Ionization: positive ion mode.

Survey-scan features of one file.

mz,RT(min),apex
408.789,17.93,1.5e2
275.891,17.93,1.1e2
112.967,17.93,6.3e1
597.644,17.93,4.7e1
449.813,17.93,4.6e1
147.974,17.94,1.3e2
259.896,17.94,1.2e2
304.896,17.94,1.1e2
156.978,17.94,1.0e2
275.897,17.94,9.7e1
201.005,17.94,5.6e1
260.884,17.94,5.0e1
244.876,17.95,5.1e1
509.719,17.95,4.9e1
180.997,17.96,6.3e1
244.880,17.96,4.5e1
359.822,17.96,3.9e1
139.970,17.97,1.7e2
142.968,17.97,1.7e2
285.896,17.98,9.9e1
172.000,17.98,9.6e1
254.867,17.98,6.6e1
288.896,17.99,7.8e1
247.949,17.99,7.5e1
305.896,17.99,5.4e1
130.012,17.99,4.9e1
480.721,18.00,8.2e1
263.870,18.00,7.0e1
114.971,18.00,1.2e2
481.720,18.00,5.0e1
361.795,18.00,4.1e1
318.800,18.01,6.7e1
363.795,18.04,1.6e2
275.891,18.05,6.6e1
276.901,18.07,6.3e1
131.978,18.08,3.9e1
145.938,18.11,5.8e1
263.874,18.11,4.4e1
408.787,18.16,6.3e1
303.889,18.16,3.8e1
143.965,18.25,6.0e1
258.887,18.40,6.7e1
145.939,18.40,5.4e1
143.963,18.42,4.7e1
258.891,18.43,7.3e1
182.978,18.43,5.6e1
246.870,18.44,5.8e1
159.971,18.48,4.7e1
186.960,18.58,3.8e1
143.965,18.62,6.5e1
186.962,18.68,4.3e1
146.942,18.73,5.6e1
107.955,18.78,3.9e1
139.968,18.81,3.8e1
107.954,19.03,3.9e1
135.950,19.08,7.7e1
146.943,19.21,5.6e1
107.956,19.27,4.5e1
145.937,19.31,5.5e1
